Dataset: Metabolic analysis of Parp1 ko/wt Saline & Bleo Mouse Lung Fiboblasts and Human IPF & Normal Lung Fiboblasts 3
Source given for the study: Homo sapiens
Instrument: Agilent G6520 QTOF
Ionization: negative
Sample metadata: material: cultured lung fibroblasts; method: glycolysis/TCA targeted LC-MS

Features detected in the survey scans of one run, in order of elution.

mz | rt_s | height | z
270.870 | 1280 | 1.1e3 | -
194.943 | 1280 | 8.9e2 | -
304.776 | 1281 | 9.8e2 | -
258.919 | 1281 | 8.3e2 | -
241.214 | 1282 | 8.2e2 | -
330.897 | 1283 | 8.3e2 | -
959.978 | 1285 | 9.5e2 | -
258.916 | 1286 | 7.6e2 | -
176.045 | 1288 | 9.7e2 | -
285.097 | 1291 | 8.6e2 | -
228.846 | 1293 | 8.2e2 | -
236.862 | 1294 | 1.3e3 | -
208.862 | 1296 | 8.6e2 | -
310.891 | 1296 | 7.8e2 | -
171.137 | 1296 | 7.5e2 | -
330.901 | 1296 | 7.5e2 | -
1063.025 | 1297 | 7.5e2 | -
261.060 | 1299 | 1.1e3 | -
241.218 | 1299 | 7.7e2 | -
110.898 | 1300 | 1.2e3 | -
194.941 | 1300 | 9.4e2 | -
270.932 | 1301 | 1.9e3 | -
220.886 | 1301 | 8.0e2 | -
281.247 | 1303 | 1.0e3 | -
233.923 | 1303 | 7.8e2 | -
248.880 | 1304 | 1.4e3 | -
236.859 | 1304 | 1.2e3 | -
325.017 | 1304 | 1.0e3 | -
230.850 | 1305 | 7.8e2 | -
192.902 | 1309 | 1.7e3 | -
306.852 | 1309 | 8.1e2 | -
304.781 | 1309 | 8.1e2 | -
270.933 | 1311 | 1.7e3 | -
270.876 | 1311 | 1.5e3 | -
535.583 | 1312 | 9.3e2 | 2
320.819 | 1314 | 7.9e2 | -
310.892 | 1314 | 7.8e2 | -
285.100 | 1315 | 9.6e2 | -
152.940 | 1315 | 7.4e2 | -
505.985 | 1316 | 1.4e3 | -
150.945 | 1316 | 8.2e2 | -
344.805 | 1316 | 7.3e2 | -
217.002 | 1317 | 3.2e3 | -
554.059 | 1318 | 1.0e3 | -
535.081 | 1319 | 1.7e3 | -
487.285 | 1319 | 9.0e2 | -
344.031 | 1319 | 7.3e2 | -
325.016 | 1320 | 1.2e3 | -
194.945 | 1321 | 8.9e2 | -
281.248 | 1322 | 9.8e2 | -
691.971 | 1323 | 1.6e3 | -
968.000 | 1323 | 1.5e3 | -
236.860 | 1323 | 1.3e3 | -
882.018 | 1323 | 8.4e2 | -
305.022 | 1323 | 8.3e2 | -
940.003 | 1323 | 8.0e2 | -
248.043 | 1323 | 7.9e2 | -
543.944 | 1323 | 7.4e2 | -
270.929 | 1324 | 1.5e3 | -
248.878 | 1324 | 1.5e3 | -
156.943 | 1325 | 8.1e2 | -
134.936 | 1326 | 9.0e2 | -
286.912 | 1327 | 2.0e3 | -
505.985 | 1327 | 1.2e3 | -
292.888 | 1328 | 9.9e2 | -
210.916 | 1329 | 2.8e3 | -
320.824 | 1329 | 7.3e2 | -
856.979 | 1331 | 8.5e2 | -
274.050 | 1331 | 8.3e2 | -
270.932 | 1333 | 1.7e3 | -
306.075 | 1333 | 1.6e3 | -
330.905 | 1333 | 9.6e2 | -
241.217 | 1333 | 7.9e2 | -
256.236 | 1334 | 1.3e3 | -
248.881 | 1337 | 1.4e3 | -
194.942 | 1337 | 8.5e2 | -
94.980 | 1338 | 1.4e3 | -
233.921 | 1338 | 8.4e2 | -
246.889 | 1339 | 2.2e3 | -
229.010 | 1340 | 8.5e2 | -
306.851 | 1341 | 9.7e2 | -
984.001 | 1342 | 1.4e3 | -
176.983 | 1342 | 1.0e3 | -
116.968 | 1344 | 1.0e3 | -
292.892 | 1344 | 1.0e3 | -
193.052 | 1344 | 1.0e3 | -
285.100 | 1344 | 8.5e2 | -
194.947 | 1344 | 7.9e2 | -
212.910 | 1344 | 7.7e2 | -
248.969 | 1345 | 1.1e3 | -
210.920 | 1346 | 2.6e3 | -
288.910 | 1346 | 1.5e3 | -
310.896 | 1346 | 7.7e2 | -
249.035 | 1347 | 2.2e3 | -
248.878 | 1347 | 1.4e3 | -
233.925 | 1347 | 8.6e2 | -
306.856 | 1349 | 9.0e2 | -
170.906 | 1350 | 1.1e3 | -
336.898 | 1352 | 8.0e2 | -
234.922 | 1353 | 9.1e2 | -
152.938 | 1354 | 1.1e3 | -
248.972 | 1355 | 1.3e3 | -
284.846 | 1355 | 1.1e3 | -
193.054 | 1361 | 7.6e2 | -
236.860 | 1362 | 8.2e2 | -
150.946 | 1362 | 7.9e2 | -
286.839 | 1362 | 7.7e2 | -
270.877 | 1365 | 1.3e3 | -
134.937 | 1365 | 9.1e2 | -
1080.008 | 1365 | 8.6e2 | -
257.922 | 1365 | 7.4e2 | -
284.267 | 1367 | 7.6e2 | -
241.215 | 1368 | 7.3e2 | -
261.055 | 1369 | 1.1e3 | -
978.979 | 1369 | 9.3e2 | -
755.982 | 1369 | 9.0e2 | -
248.973 | 1370 | 1.1e3 | -
1063.020 | 1370 | 1.0e3 | -
248.879 | 1371 | 1.6e3 | -
336.895 | 1374 | 9.7e2 | -
310.897 | 1374 | 8.6e2 | -
170.906 | 1374 | 8.5e2 | -
285.100 | 1375 | 9.5e2 | -
157.124 | 1376 | 8.4e2 | -
248.971 | 1377 | 1.2e3 | -
827.985 | 1377 | 1.1e3 | -
306.851 | 1377 | 1.0e3 | -
261.054 | 1377 | 8.7e2 | -
174.954 | 1378 | 2.3e3 | -
312.902 | 1383 | 7.7e2 | -
248.883 | 1384 | 1.3e3 | -
306.077 | 1385 | 1.1e3 | -
306.855 | 1386 | 1.1e3 | -
192.955 | 1387 | 1.8e3 | -
233.922 | 1388 | 1.1e3 | -
209.933 | 1388 | 7.5e2 | -
134.932 | 1389 | 7.7e2 | -
982.305 | 1390 | 9.6e2 | -
1031.013 | 1391 | 1.6e3 | -
261.057 | 1391 | 1.5e3 | -
581.955 | 1392 | 8.8e2 | -
241.216 | 1393 | 8.2e2 | -
209.932 | 1393 | 7.3e2 | -
330.910 | 1394 | 1.4e3 | -
984.014 | 1395 | 1.1e3 | -
284.266 | 1398 | 7.5e2 | -
174.955 | 1399 | 2.2e3 | -
191.019 | 1402 | 9.0e2 | -
285.098 | 1402 | 8.9e2 | -
234.922 | 1403 | 9.7e2 | -
192.902 | 1404 | 1.8e3 | -
281.244 | 1404 | 7.3e2 | -
857.974 | 1405 | 1.3e3 | -
827.988 | 1405 | 1.1e3 | -
234.919 | 1406 | 8.9e2 | -
308.857 | 1408 | 7.9e2 | -
256.236 | 1409 | 1.2e3 | -
108.901 | 1411 | 9.6e2 | -
312.907 | 1412 | 9.8e2 | -
209.935 | 1414 | 7.3e2 | -
248.973 | 1415 | 1.2e3 | -
152.938 | 1420 | 9.5e2 | -
248.879 | 1421 | 1.3e3 | -
116.968 | 1421 | 1.1e3 | -
233.924 | 1424 | 1.1e3 | -
233.923 | 1425 | 1.4e3 | -
310.899 | 1425 | 7.3e2 | -
306.852 | 1426 | 1.0e3 | -
110.898 | 1428 | 7.6e2 | -
256.233 | 1429 | 9.3e2 | -
193.052 | 1431 | 8.6e2 | -
176.983 | 1432 | 9.6e2 | -
194.942 | 1432 | 7.7e2 | -
984.002 | 1433 | 1.2e3 | -
191.021 | 1434 | 8.8e2 | -
257.924 | 1435 | 9.9e2 | -
241.214 | 1435 | 8.2e2 | -
248.973 | 1436 | 9.9e2 | -
246.889 | 1437 | 2.2e3 | -
306.855 | 1437 | 9.5e2 | -
234.921 | 1437 | 9.1e2 | -
174.954 | 1438 | 3.1e3 | -
214.921 | 1438 | 7.7e2 | -
210.923 | 1440 | 3.4e3 | -
241.215 | 1440 | 7.3e2 | -
270.933 | 1441 | 1.2e3 | -
248.970 | 1443 | 1.3e3 | -
285.098 | 1443 | 1.2e3 | -
119.136 | 1443 | 1.1e3 | -
134.893 | 1443 | 7.4e2 | -
191.019 | 1444 | 8.9e2 | -
332.912 | 1444 | 8.8e2 | -
755.983 | 1445 | 8.4e2 | -
281.248 | 1447 | 8.4e2 | -
209.934 | 1450 | 1.1e3 | -
292.890 | 1451 | 1.2e3 | -
248.879 | 1454 | 1.0e3 | -
234.922 | 1454 | 8.2e2 | -
299.006 | 1455 | 7.7e2 | -
152.938 | 1457 | 7.8e2 | -
